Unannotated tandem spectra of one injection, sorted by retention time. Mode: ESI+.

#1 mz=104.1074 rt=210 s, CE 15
104.1059 -> 1.000

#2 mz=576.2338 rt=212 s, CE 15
104.1080 -> 0.020
147.0655 -> 0.006
313.2700 -> 0.008
459.2448 -> 0.023
460.2501 -> 0.011
463.2750 -> 0.006
502.2512 -> 0.005
518.3157 -> 0.009
521.2115 -> 0.005
536.2467 -> 0.006
557.9114 -> 0.007
576.2339 -> 1.000

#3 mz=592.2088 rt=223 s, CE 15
104.1087 -> 0.006
411.9500 -> 0.006
459.2499 -> 0.015
478.2642 -> 0.005
518.3292 -> 0.016
532.2505 -> 0.006
533.2551 -> 0.006
554.2416 -> 0.010
592.2089 -> 1.000

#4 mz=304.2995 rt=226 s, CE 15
129.9658 -> 0.031
135.0671 -> 0.039
175.1095 -> 0.054
177.1391 -> 0.035
178.9622 -> 0.046
192.9788 -> 0.031
206.1165 -> 0.040
212.2366 -> 0.654
213.2414 -> 0.164
222.9370 -> 0.073
229.1327 -> 0.035
232.1327 -> 0.036
243.0911 -> 0.042
244.1703 -> 0.045
246.1382 -> 0.031
250.9677 -> 0.100
262.1771 -> 0.089
267.0001 -> 0.071
267.0165 -> 0.036
272.1667 -> 0.094
290.2173 -> 0.033
304.2983 -> 1.000

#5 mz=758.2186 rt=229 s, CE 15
125.0005 -> 0.056
147.0664 -> 0.233
184.0742 -> 0.791
207.0322 -> 0.207
221.0854 -> 0.230
267.0003 -> 0.094
281.0499 -> 1.000
282.0518 -> 0.265
283.0484 -> 0.131
283.0565 -> 0.048
324.9875 -> 0.091
326.9654 -> 0.123
341.0179 -> 0.411
342.0159 -> 0.135
355.0703 -> 0.165
356.0712 -> 0.087
415.0326 -> 0.153
417.0360 -> 0.046
429.0916 -> 0.171
503.1038 -> 0.150
505.1024 -> 0.063
758.2173 -> 0.147

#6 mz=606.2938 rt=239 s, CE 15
104.1074 -> 0.526
105.1110 -> 0.031
162.9570 -> 0.022
221.0858 -> 0.040
266.9958 -> 0.037
281.0508 -> 0.064
355.0694 -> 0.099
376.0826 -> 0.022
400.9821 -> 0.040
534.2908 -> 0.028
547.2202 -> 1.000
548.2249 -> 0.311
549.2175 -> 0.112
549.2415 -> 0.047
577.1205 -> 0.020
606.2922 -> 0.561

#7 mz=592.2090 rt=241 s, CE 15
104.1079 -> 0.012
105.1113 -> 0.007
459.2538 -> 0.005
532.2520 -> 0.038
533.2581 -> 0.022
592.2091 -> 1.000

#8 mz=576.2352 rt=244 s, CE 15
104.1076 -> 0.011
521.2094 -> 0.006
576.2347 -> 1.000

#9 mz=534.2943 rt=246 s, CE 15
104.1075 -> 0.824
105.1107 -> 0.037
148.0048 -> 0.043
162.9561 -> 0.021
281.0505 -> 0.045
313.2730 -> 0.038
395.2539 -> 0.029
413.2646 -> 0.040
475.2202 -> 1.000
476.2239 -> 0.213
477.2185 -> 0.062
477.2305 -> 0.024
484.2440 -> 0.039
502.2581 -> 0.039
534.2935 -> 0.653

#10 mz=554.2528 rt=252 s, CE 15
104.1079 -> 0.463
163.9782 -> 0.078
411.2276 -> 0.412
412.2237 -> 0.039
412.2356 -> 0.058
413.2305 -> 0.052
429.2399 -> 0.625
430.2381 -> 0.087
430.2484 -> 0.060
431.2453 -> 0.058
497.2001 -> 0.067
499.2210 -> 0.963
500.2201 -> 0.550
501.2219 -> 0.132
502.2172 -> 0.071
518.2316 -> 0.548
519.2336 -> 0.126
520.2292 -> 0.069
536.2405 -> 0.618
537.2440 -> 0.213
538.2427 -> 0.056
554.2488 -> 1.000

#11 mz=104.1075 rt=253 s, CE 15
104.1088 -> 1.000

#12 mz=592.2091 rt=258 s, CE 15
104.1076 -> 0.009
459.2489 -> 0.006
532.2571 -> 0.008
533.2532 -> 0.005
592.2094 -> 1.000

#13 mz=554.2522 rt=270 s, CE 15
104.1073 -> 0.431
163.9786 -> 0.163
299.3579 -> 0.058
411.2291 -> 0.264
429.2358 -> 0.382
429.2518 -> 0.053
431.2304 -> 0.064
497.2079 -> 0.066
499.2205 -> 0.669
500.2173 -> 0.447
500.2300 -> 0.190
501.2237 -> 0.163
502.2175 -> 0.096
518.2289 -> 0.617
519.2321 -> 0.133
520.2242 -> 0.089
520.2380 -> 0.061
521.2320 -> 0.061
536.2405 -> 0.818
537.2419 -> 0.132
538.2428 -> 0.173
554.2509 -> 1.000

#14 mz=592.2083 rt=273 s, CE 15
110.0199 -> 0.006
234.9995 -> 0.006
355.9592 -> 0.005
362.0085 -> 0.005
417.2715 -> 0.005
425.2677 -> 0.007
487.2160 -> 0.006
487.7356 -> 0.015
490.1713 -> 0.006
505.2268 -> 0.008
518.3175 -> 0.010
519.8307 -> 0.006
532.2514 -> 0.007
540.2307 -> 0.006
592.2086 -> 1.000

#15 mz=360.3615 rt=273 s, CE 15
100.0159 -> 0.076
100.1273 -> 0.207
117.0714 -> 0.133
119.0881 -> 0.299
120.0908 -> 0.098
129.0685 -> 0.147
133.1024 -> 0.119
134.1071 -> 0.063
137.0486 -> 0.092
139.0768 -> 0.065
143.0828 -> 0.102
147.1181 -> 0.065
173.1301 -> 0.072
268.2977 -> 1.000
268.3034 -> 0.413
269.3004 -> 0.354
271.2445 -> 0.088
299.2029 -> 0.082
314.8799 -> 0.063
326.1916 -> 0.104
326.9725 -> 0.088
360.3637 -> 0.798

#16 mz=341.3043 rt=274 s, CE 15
107.0871 -> 0.096
119.0323 -> 0.106
123.0798 -> 0.062
124.0061 -> 0.119
126.0549 -> 0.082
133.9939 -> 0.069
137.0694 -> 0.062
141.0692 -> 0.062
150.9838 -> 0.069
173.9547 -> 0.096
239.0208 -> 0.062
240.2335 -> 1.000
283.2610 -> 0.133
296.9185 -> 0.072
296.9396 -> 0.067
303.3568 -> 0.082
311.1513 -> 0.079
315.2775 -> 0.079
326.9690 -> 0.140
327.2818 -> 0.082
327.9614 -> 0.074
341.3031 -> 0.254

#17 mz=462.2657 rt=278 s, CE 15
105.0704 -> 0.285
119.0862 -> 0.247
126.0224 -> 1.000
131.0858 -> 0.224
143.0857 -> 0.335
145.1012 -> 0.358
157.1020 -> 0.451
159.1173 -> 0.443
169.1010 -> 0.253
171.1168 -> 0.278
183.1166 -> 0.476
185.1308 -> 0.275
199.1476 -> 0.554
208.0634 -> 0.250
209.1323 -> 0.570
211.1476 -> 0.240
213.1642 -> 0.301
227.1434 -> 0.368
227.1788 -> 0.256
319.2420 -> 0.684
337.2521 -> 0.719
462.2655 -> 0.952

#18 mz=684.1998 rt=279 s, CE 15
147.0637 -> 0.081
147.0681 -> 0.074
207.0306 -> 0.281
207.0368 -> 0.106
208.0366 -> 0.078
221.0840 -> 0.525
267.0005 -> 0.253
281.0490 -> 0.263
282.0505 -> 0.100
324.9888 -> 0.087
341.0173 -> 1.000
342.0105 -> 0.112
342.0184 -> 0.282
343.0148 -> 0.184
355.0662 -> 0.170
355.0739 -> 0.160
356.0715 -> 0.137
400.9780 -> 0.087
429.0885 -> 0.537
430.0857 -> 0.194
431.0858 -> 0.075
684.2034 -> 0.201

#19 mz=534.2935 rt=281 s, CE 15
104.1071 -> 1.000
147.0650 -> 0.077
148.0036 -> 0.179
184.0717 -> 0.074
265.0199 -> 0.058
281.0490 -> 0.210
281.0570 -> 0.060
282.0509 -> 0.070
326.9593 -> 0.044
341.0165 -> 0.030
395.2485 -> 0.048
413.2652 -> 0.115
415.0384 -> 0.030
475.2204 -> 0.872
476.2259 -> 0.230
477.2190 -> 0.039
477.2303 -> 0.057
484.2479 -> 0.112
488.8426 -> 0.033
502.2573 -> 0.085
509.3055 -> 0.035
534.2931 -> 0.505

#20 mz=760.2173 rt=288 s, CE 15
147.0670 -> 0.380
149.0447 -> 0.284
184.0736 -> 0.193
207.0320 -> 0.237
221.0838 -> 0.291
266.9989 -> 0.242
281.0508 -> 1.000
282.0511 -> 0.688
283.0493 -> 0.727
326.9675 -> 0.350
327.9641 -> 0.089
341.0157 -> 0.479
342.0136 -> 0.176
342.0240 -> 0.158
343.0101 -> 0.132
343.0161 -> 0.180
355.0696 -> 0.122
357.0648 -> 0.090
416.0367 -> 0.124
417.0343 -> 0.210
430.0923 -> 0.163
760.2180 -> 0.297

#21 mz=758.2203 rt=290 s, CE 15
147.0655 -> 0.220
149.0442 -> 0.094
184.0728 -> 0.308
207.0329 -> 0.165
221.0845 -> 0.248
222.0871 -> 0.056
266.9995 -> 0.115
281.0506 -> 1.000
282.0513 -> 0.256
283.0484 -> 0.152
326.9625 -> 0.129
341.0164 -> 0.470
342.0188 -> 0.112
343.0107 -> 0.056
355.0673 -> 0.112
356.0710 -> 0.051
415.0317 -> 0.089
429.0865 -> 0.155
430.0858 -> 0.084
503.1074 -> 0.104
504.1070 -> 0.064
505.0951 -> 0.048

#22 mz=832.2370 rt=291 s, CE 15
147.0644 -> 0.081
147.0684 -> 0.079
149.0441 -> 0.065
207.0327 -> 0.281
221.0845 -> 0.557
222.0871 -> 0.107
266.9971 -> 0.289
267.0018 -> 0.130
281.0500 -> 0.914
282.0509 -> 0.199
324.9845 -> 0.066
326.9615 -> 0.099
341.0166 -> 0.297
343.0166 -> 0.065
355.0688 -> 1.000
356.0705 -> 0.379
357.0644 -> 0.130
400.9795 -> 0.069
415.0370 -> 0.114
416.0363 -> 0.084
429.0815 -> 0.065
832.2390 -> 0.077

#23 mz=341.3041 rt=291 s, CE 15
109.1004 -> 0.038
128.0679 -> 0.033
133.0822 -> 0.025
154.0652 -> 0.031
160.1097 -> 0.044
167.0872 -> 0.029
173.9558 -> 0.027
174.8598 -> 0.078
226.2100 -> 0.027
234.7522 -> 0.040
240.2323 -> 1.000
241.2367 -> 0.183
242.2342 -> 0.032
243.9398 -> 0.033
252.1557 -> 0.044
296.2891 -> 0.026
296.2951 -> 0.069
296.9203 -> 0.026
325.9877 -> 0.028
326.9654 -> 0.055
327.9773 -> 0.033
341.3032 -> 0.069

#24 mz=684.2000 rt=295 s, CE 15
147.0655 -> 0.257
149.0446 -> 0.086
207.0281 -> 0.117
207.0328 -> 0.381
208.0307 -> 0.084
221.0842 -> 0.552
222.0847 -> 0.111
266.9969 -> 0.171
267.0034 -> 0.120
281.0511 -> 0.324
324.9825 -> 0.122
324.9922 -> 0.090
341.0177 -> 1.000
342.0204 -> 0.312
343.0162 -> 0.237
344.0170 -> 0.073
355.0703 -> 0.353
356.0674 -> 0.145
400.9843 -> 0.144
429.0869 -> 0.541
430.0916 -> 0.116
684.2056 -> 0.141

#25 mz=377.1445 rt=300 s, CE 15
103.0551 -> 0.025
118.0661 -> 0.027
145.0759 -> 0.133
157.0660 -> 0.029
170.0708 -> 0.070
170.0745 -> 0.029
172.0865 -> 0.560
173.0879 -> 0.034
197.0926 -> 0.035
198.0658 -> 0.411
199.0648 -> 0.023
199.0701 -> 0.031
200.0781 -> 0.023
200.0848 -> 0.024
214.0929 -> 0.024
243.0873 -> 1.000
244.0903 -> 0.166
245.0915 -> 0.029
359.1393 -> 0.026
377.1442 -> 0.316

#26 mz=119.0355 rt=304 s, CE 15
101.7533 -> 0.424
119.0370 -> 1.000

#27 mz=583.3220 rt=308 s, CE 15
155.0108 -> 0.711
213.1567 -> 0.021
225.0142 -> 0.021
243.0266 -> 0.048
287.2382 -> 0.021
317.0633 -> 0.023
341.3040 -> 1.000
342.3075 -> 0.230
343.3110 -> 0.036
421.2636 -> 0.043
421.2747 -> 0.046
429.3131 -> 0.045
429.3225 -> 0.025
565.3074 -> 0.047

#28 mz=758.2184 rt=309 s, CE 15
147.0656 -> 0.257
149.0445 -> 0.071
184.0732 -> 0.906
207.0313 -> 0.147
221.0801 -> 0.101
221.0851 -> 0.215
222.0873 -> 0.095
266.9965 -> 0.126
281.0512 -> 1.000
282.0512 -> 0.165
283.0479 -> 0.094
326.9641 -> 0.133
341.0160 -> 0.397
342.0162 -> 0.116
343.0147 -> 0.094
355.0675 -> 0.181
356.0666 -> 0.067
416.0349 -> 0.101
429.0816 -> 0.070
429.0898 -> 0.068
503.1048 -> 0.199
758.2228 -> 0.070

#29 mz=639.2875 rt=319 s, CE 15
100.1252 -> 0.018
118.9217 -> 0.019
130.1089 -> 0.015
136.9318 -> 0.020
176.9905 -> 0.026
252.1039 -> 0.017
265.0081 -> 0.025
283.0188 -> 0.104
283.2633 -> 0.026
298.9884 -> 0.016
341.3022 -> 0.047
361.2747 -> 0.032
459.2112 -> 0.025
459.2213 -> 0.027
460.8656 -> 0.015
463.2151 -> 0.037
463.2249 -> 0.053
481.2369 -> 0.015
484.6611 -> 0.016
543.5689 -> 0.044
581.2184 -> 0.015
639.2866 -> 1.000

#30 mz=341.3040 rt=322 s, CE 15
109.1020 -> 0.020
123.1140 -> 0.017
123.1177 -> 0.032
133.9383 -> 0.017
134.9272 -> 0.018
140.0729 -> 0.016
145.0852 -> 0.014
193.0881 -> 0.027
193.2452 -> 0.015
209.1912 -> 0.018
239.9724 -> 0.016
240.2321 -> 0.434
241.2343 -> 0.037
241.2388 -> 0.075
243.0278 -> 0.014
259.1326 -> 0.015
276.8204 -> 0.015
282.2531 -> 0.018
285.2823 -> 0.019
324.2701 -> 0.016
324.9829 -> 0.022
341.3035 -> 1.000

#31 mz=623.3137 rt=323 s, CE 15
121.1007 -> 0.027
172.1209 -> 0.036
176.9923 -> 0.065
195.0019 -> 0.029
203.0539 -> 0.041
265.0076 -> 0.132
269.2246 -> 0.052
270.2307 -> 0.045
283.0199 -> 0.298
288.2410 -> 0.041
301.0157 -> 0.040
341.3048 -> 0.389
342.3067 -> 0.103
361.2753 -> 0.029
362.2847 -> 0.032
363.2840 -> 0.041
381.3004 -> 0.040
443.2504 -> 0.469
444.2490 -> 0.049
444.2580 -> 0.096
461.2589 -> 0.048
623.3121 -> 1.000

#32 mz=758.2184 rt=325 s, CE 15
147.0652 -> 0.235
149.0459 -> 0.090
184.0704 -> 0.080
184.0752 -> 0.131
207.0328 -> 0.201
221.0844 -> 0.247
222.0861 -> 0.086
267.0005 -> 0.084
281.0510 -> 1.000
282.0513 -> 0.195
283.0467 -> 0.059
326.9666 -> 0.154
341.0164 -> 0.462
342.0174 -> 0.169
343.0197 -> 0.095
355.0706 -> 0.144
415.0356 -> 0.128
416.0368 -> 0.071
429.0874 -> 0.164
430.0869 -> 0.089
503.1073 -> 0.132
758.2150 -> 0.098

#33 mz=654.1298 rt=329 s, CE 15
486.1213 -> 0.016
500.1249 -> 0.034
501.1329 -> 0.113
501.1449 -> 0.035
502.1372 -> 0.051
515.1520 -> 0.025
516.1545 -> 0.019
545.1199 -> 0.023
559.1376 -> 0.111
560.1459 -> 0.271
561.1464 -> 0.074
561.1617 -> 0.047
562.1554 -> 0.020
574.1605 -> 0.018
595.1069 -> 0.017
595.1166 -> 0.037
618.1487 -> 0.043
618.1659 -> 0.041
619.1615 -> 0.617
620.1647 -> 0.203
621.1725 -> 0.038
654.1299 -> 1.000

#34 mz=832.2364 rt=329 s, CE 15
147.0658 -> 0.273
149.0455 -> 0.074
184.0749 -> 0.050
207.0320 -> 0.167
221.0848 -> 0.470
222.0845 -> 0.128
266.9989 -> 0.262
281.0507 -> 0.792
282.0471 -> 0.144
282.0550 -> 0.125
283.0469 -> 0.106
326.9670 -> 0.100
341.0164 -> 0.211
342.0177 -> 0.089
355.0689 -> 1.000
356.0691 -> 0.313
357.0691 -> 0.206
400.9807 -> 0.063
415.0323 -> 0.152
429.0856 -> 0.069
832.2315 -> 0.088
832.2458 -> 0.093

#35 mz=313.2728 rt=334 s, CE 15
109.1011 -> 0.599
119.0394 -> 0.364
172.0910 -> 0.438
174.0660 -> 0.460
183.0934 -> 0.414
186.1192 -> 0.423
194.0849 -> 0.386
199.0847 -> 0.378
203.0128 -> 0.453
209.1072 -> 0.378
210.1035 -> 0.964
211.0859 -> 0.905
212.1960 -> 0.408
226.1114 -> 0.447
238.0983 -> 0.638
239.0764 -> 0.458
239.0826 -> 0.454
240.0872 -> 0.475
260.1445 -> 0.378
268.2571 -> 0.378
268.2649 -> 0.396
313.2729 -> 1.000

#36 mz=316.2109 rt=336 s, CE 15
105.0725 -> 0.275
130.0633 -> 0.587
134.1194 -> 0.529
138.0498 -> 0.398
149.1061 -> 0.435
171.1122 -> 0.290
171.1499 -> 0.413
180.0919 -> 0.261
184.0912 -> 0.301
185.1346 -> 0.261
191.0927 -> 0.253
194.0957 -> 0.253
201.1280 -> 0.340
210.1897 -> 0.290
211.0861 -> 0.319
226.1447 -> 0.304
229.1093 -> 0.297
251.9902 -> 0.297
255.0830 -> 0.297
255.1110 -> 0.355
299.2067 -> 0.326
316.2076 -> 1.000

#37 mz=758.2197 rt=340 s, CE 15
147.0664 -> 0.323
184.0734 -> 0.223
207.0323 -> 0.189
221.0849 -> 0.350
222.0835 -> 0.089
266.9951 -> 0.075
267.0021 -> 0.095
281.0514 -> 1.000
282.0480 -> 0.103
282.0546 -> 0.117
326.9662 -> 0.165
327.9661 -> 0.093
341.0174 -> 0.440
342.0179 -> 0.153
343.0202 -> 0.085
355.0663 -> 0.187
355.0727 -> 0.101
415.0343 -> 0.123
429.0856 -> 0.162
503.1030 -> 0.152
504.1086 -> 0.073
758.2202 -> 0.126

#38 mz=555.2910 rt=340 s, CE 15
100.9889 -> 0.023
109.1013 -> 0.038
110.1047 -> 0.183
123.1176 -> 0.023
155.0103 -> 0.790
243.0228 -> 0.021
313.2730 -> 1.000
314.2775 -> 0.204
317.0635 -> 0.057
393.2361 -> 0.085
393.2480 -> 0.029
401.2848 -> 0.034
476.2244 -> 0.031
537.2826 -> 0.027

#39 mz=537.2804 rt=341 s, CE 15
109.0277 -> 0.028
121.0839 -> 0.024
147.0643 -> 0.039
154.1286 -> 0.027
155.0112 -> 0.308
184.0762 -> 0.053
199.0969 -> 0.024
208.0319 -> 0.022
281.0543 -> 0.224
282.0475 -> 0.032
283.0526 -> 0.052
313.2733 -> 1.000
314.2697 -> 0.074
314.2815 -> 0.082
315.2752 -> 0.039
326.9706 -> 0.023
349.2386 -> 0.026
369.9998 -> 0.022
395.2559 -> 0.045
401.2655 -> 0.036
460.2521 -> 0.026
505.5152 -> 0.023

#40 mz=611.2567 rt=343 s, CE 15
136.9313 -> 0.065
207.0306 -> 0.052
221.0837 -> 0.180
227.2007 -> 0.044
267.0009 -> 0.101
268.0005 -> 0.114
269.0023 -> 0.048
281.0462 -> 0.118
281.0560 -> 0.095
282.0510 -> 0.062
283.2626 -> 0.044
355.0627 -> 0.047
355.0708 -> 0.166
356.0703 -> 0.093
357.0706 -> 0.053
400.9842 -> 0.060
401.9796 -> 0.093
431.1916 -> 0.059
495.0004 -> 0.056
499.5851 -> 0.044
589.8838 -> 0.046
611.2561 -> 1.000

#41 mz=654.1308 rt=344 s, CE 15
500.1275 -> 0.082
501.1350 -> 0.326
502.1324 -> 0.068
503.1410 -> 0.019
545.1193 -> 0.016
546.1281 -> 0.016
559.1334 -> 0.069
559.1472 -> 0.143
560.1469 -> 0.382
561.1505 -> 0.116
573.1608 -> 0.016
595.1129 -> 0.044
595.1266 -> 0.042
596.1238 -> 0.052
618.1523 -> 0.095
619.1616 -> 0.769
620.1508 -> 0.042
620.1649 -> 0.213
621.1657 -> 0.043
654.1315 -> 1.000

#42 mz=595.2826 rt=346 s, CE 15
122.0596 -> 0.091
176.9917 -> 0.137
184.0729 -> 0.109
219.1371 -> 0.089
265.0110 -> 0.275
283.0150 -> 0.217
283.0234 -> 0.411
301.0165 -> 0.119
313.2720 -> 1.000
314.2762 -> 0.155
353.2712 -> 0.094
415.2214 -> 0.958
416.2254 -> 0.213
423.2628 -> 0.079
433.2306 -> 0.092
475.6677 -> 0.068
520.2504 -> 0.065
552.3082 -> 0.075
554.2454 -> 0.065
577.2610 -> 0.070
577.5878 -> 0.071
595.2787 -> 0.911

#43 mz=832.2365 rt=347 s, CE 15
147.0619 -> 0.091
147.0686 -> 0.090
207.0325 -> 0.247
221.0847 -> 0.473
222.0866 -> 0.076
266.9988 -> 0.375
281.0500 -> 0.823
282.0510 -> 0.116
283.0487 -> 0.183
326.9606 -> 0.080
341.0183 -> 0.268
342.0169 -> 0.093
355.0690 -> 1.000
356.0707 -> 0.544
357.0678 -> 0.270
400.9788 -> 0.088
400.9868 -> 0.083
415.0365 -> 0.154
429.0893 -> 0.130
430.0905 -> 0.116
503.1090 -> 0.072
832.2385 -> 0.169

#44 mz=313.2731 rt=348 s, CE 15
109.0532 -> 0.024
110.0617 -> 0.028
112.0212 -> 0.085
121.0104 -> 0.144
133.0527 -> 0.080
138.0365 -> 0.048
140.0168 -> 1.000
141.0206 -> 0.069
142.0121 -> 0.051
142.0323 -> 0.037
148.0242 -> 0.028
149.0054 -> 0.196
150.0087 -> 0.047
162.0196 -> 0.025
166.0325 -> 0.595
167.0189 -> 0.049
167.0360 -> 0.053
190.0313 -> 0.034
194.0285 -> 0.037
208.0430 -> 0.384
209.0440 -> 0.057
313.2741 -> 0.026

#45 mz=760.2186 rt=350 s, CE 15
124.9989 -> 0.245
147.0641 -> 0.477
147.0682 -> 0.312
148.0645 -> 0.264
184.0724 -> 0.484
207.0319 -> 0.305
221.0795 -> 0.237
221.0859 -> 0.576
281.0475 -> 0.732
281.0535 -> 1.000
282.0510 -> 0.736
283.0499 -> 0.695
284.0450 -> 0.231
326.9674 -> 0.312
328.9577 -> 0.299
341.0167 -> 0.903
342.0204 -> 0.278
343.0208 -> 0.321
355.0660 -> 0.301
356.0689 -> 0.268
357.0684 -> 0.336
505.1039 -> 0.284

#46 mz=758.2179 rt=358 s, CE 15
147.0657 -> 0.284
149.0454 -> 0.086
184.0708 -> 0.121
184.0754 -> 0.174
207.0327 -> 0.186
221.0838 -> 0.214
222.0855 -> 0.070
266.9987 -> 0.105
281.0510 -> 1.000
282.0509 -> 0.326
283.0473 -> 0.131
324.9823 -> 0.074
326.9648 -> 0.139
327.9681 -> 0.049
341.0154 -> 0.410
342.0178 -> 0.164
343.0149 -> 0.115
355.0665 -> 0.153
415.0349 -> 0.068
415.0418 -> 0.056
429.0885 -> 0.125
503.1035 -> 0.125

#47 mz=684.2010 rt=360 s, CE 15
147.0654 -> 0.372
149.0464 -> 0.163
207.0281 -> 0.157
207.0325 -> 0.549
221.0846 -> 0.513
266.9997 -> 0.369
267.9963 -> 0.117
281.0443 -> 0.124
281.0518 -> 0.318
341.0170 -> 1.000
342.0207 -> 0.522
343.0167 -> 0.229
344.0157 -> 0.129
355.0684 -> 0.602
356.0665 -> 0.152
400.9831 -> 0.205
429.0885 -> 0.713
430.0832 -> 0.235
431.0915 -> 0.142
432.0855 -> 0.116
608.3032 -> 0.175
684.2065 -> 0.113

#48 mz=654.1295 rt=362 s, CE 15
478.2880 -> 0.022
485.2453 -> 0.022
500.1260 -> 0.073
501.1363 -> 0.205
502.1283 -> 0.022
502.1427 -> 0.059
503.1311 -> 0.024
515.1462 -> 0.025
544.1174 -> 0.028
545.1297 -> 0.022
555.4032 -> 0.029
559.1273 -> 0.030
559.1395 -> 0.143
560.1484 -> 0.343
561.1539 -> 0.161
562.1530 -> 0.027
618.1520 -> 0.099
618.1613 -> 0.047
619.1624 -> 0.624
620.1673 -> 0.260
621.1658 -> 0.054
654.1298 -> 1.000

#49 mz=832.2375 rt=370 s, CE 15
147.0661 -> 0.228
184.0757 -> 0.064
207.0299 -> 0.211
221.0832 -> 0.545
222.0837 -> 0.062
266.9977 -> 0.359
268.9923 -> 0.077
281.0516 -> 0.870
282.0498 -> 0.169
341.0167 -> 0.307
342.0208 -> 0.069
355.0684 -> 1.000
356.0679 -> 0.312
357.0665 -> 0.066
358.0688 -> 0.072
400.9731 -> 0.067
415.0410 -> 0.127
416.0322 -> 0.073
429.0863 -> 0.062
431.0834 -> 0.075
577.1270 -> 0.073
832.2414 -> 0.162

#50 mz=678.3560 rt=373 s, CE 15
214.1737 -> 0.009
295.2024 -> 0.010
302.9634 -> 0.034
313.0535 -> 0.013
318.9357 -> 0.015
324.2290 -> 0.009
325.0169 -> 0.009
329.0174 -> 0.012
481.6921 -> 0.008
495.2637 -> 0.024
501.1801 -> 0.013
505.2582 -> 0.008
523.7169 -> 0.010
551.3214 -> 0.012
556.2822 -> 0.009
565.3002 -> 0.008
590.3375 -> 0.013
635.7556 -> 0.008
646.2739 -> 0.010
660.3449 -> 0.008
670.9203 -> 0.010
678.3552 -> 1.000

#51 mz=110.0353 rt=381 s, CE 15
105.0389 -> 1.000
110.0360 -> 0.570

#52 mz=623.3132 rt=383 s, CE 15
117.0690 -> 0.077
124.0174 -> 0.099
184.0737 -> 0.069
190.9923 -> 0.108
195.0067 -> 0.077
203.0559 -> 0.082
259.2428 -> 0.096
265.0074 -> 0.259
270.2242 -> 0.068
270.2340 -> 0.107
271.2321 -> 0.071
283.0191 -> 0.366
292.9642 -> 0.308
341.2990 -> 0.101
341.3075 -> 0.283
342.3046 -> 0.066
443.2569 -> 0.235
444.2543 -> 0.224
461.2629 -> 0.259
537.1766 -> 0.099
606.3142 -> 0.083
623.3163 -> 1.000

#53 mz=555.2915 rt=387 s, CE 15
137.0466 -> 0.043
155.0101 -> 0.028
159.0281 -> 1.000
224.0371 -> 0.027
291.0693 -> 0.658
311.0314 -> 0.106
313.2726 -> 0.064
314.2764 -> 0.020

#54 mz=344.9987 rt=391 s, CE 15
121.0846 -> 0.365
130.1415 -> 0.439
137.0933 -> 0.646
145.0721 -> 0.366
162.0772 -> 0.512
165.1023 -> 0.488
185.0827 -> 0.354
185.1321 -> 0.427
227.2205 -> 0.378
231.0946 -> 0.463
240.2327 -> 0.549
241.2285 -> 0.348
241.2373 -> 0.552
254.2474 -> 1.000
255.2505 -> 0.366
281.1345 -> 0.342
293.2113 -> 0.512
296.3109 -> 0.756
313.2263 -> 0.366
318.3021 -> 0.390
326.9662 -> 0.389
327.2497 -> 0.585

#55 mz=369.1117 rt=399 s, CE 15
109.1012 -> 0.063
131.0199 -> 0.063
158.0277 -> 1.000
159.0288 -> 0.121
160.0445 -> 0.476
176.0380 -> 0.243
178.0540 -> 0.184
186.0221 -> 0.613
186.0292 -> 0.092
186.2190 -> 0.056
198.9696 -> 0.096
204.0337 -> 0.795
205.0368 -> 0.092
214.9488 -> 0.053
222.0436 -> 0.105
225.1662 -> 0.103
231.1162 -> 0.056
266.9979 -> 0.127
268.2614 -> 0.098
268.2699 -> 0.064
312.0294 -> 0.069
324.3293 -> 0.079

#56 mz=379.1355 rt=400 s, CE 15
125.0172 -> 0.039
126.0247 -> 0.272
127.0327 -> 0.055
157.0670 -> 0.029
170.0743 -> 0.027
185.0985 -> 1.000
186.0953 -> 0.021
186.1027 -> 0.047
279.1183 -> 0.021
338.1921 -> 0.032
379.1341 -> 0.080

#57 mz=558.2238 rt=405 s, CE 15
159.0280 -> 1.000
160.0261 -> 0.025
160.0334 -> 0.089
243.0947 -> 0.020
291.0687 -> 0.458
292.0747 -> 0.056
558.2224 -> 0.198

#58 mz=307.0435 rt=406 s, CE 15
101.1091 -> 0.600
130.0650 -> 1.000
131.0692 -> 0.544
135.8711 -> 0.433
144.1077 -> 0.488
145.9345 -> 0.433
151.0876 -> 0.806
158.0730 -> 0.433
158.1201 -> 0.800
170.0845 -> 0.433
175.0013 -> 0.667
175.9881 -> 0.438
177.0284 -> 0.567
180.1019 -> 0.667
200.0351 -> 0.489
220.2242 -> 0.500
244.1106 -> 0.622
246.1481 -> 0.533
250.9648 -> 0.689
257.1461 -> 0.444
260.1659 -> 0.611
285.2094 -> 0.645

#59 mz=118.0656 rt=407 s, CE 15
102.8774 -> 0.029
103.0551 -> 0.772
103.1207 -> 0.032
104.0578 -> 0.046
115.0443 -> 0.030
116.0574 -> 0.043
118.0660 -> 1.000

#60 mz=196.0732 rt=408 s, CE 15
110.0973 -> 0.060
111.0420 -> 0.040
114.1289 -> 0.044
125.0363 -> 0.100
131.0590 -> 0.065
139.1221 -> 0.045
140.0343 -> 0.090
152.0833 -> 0.043
157.0903 -> 0.080
167.0743 -> 0.083
170.0841 -> 0.070
175.0617 -> 0.078
178.0636 -> 0.060
179.1488 -> 0.048
196.0718 -> 1.000

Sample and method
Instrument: Waters SYNAPT G2-S
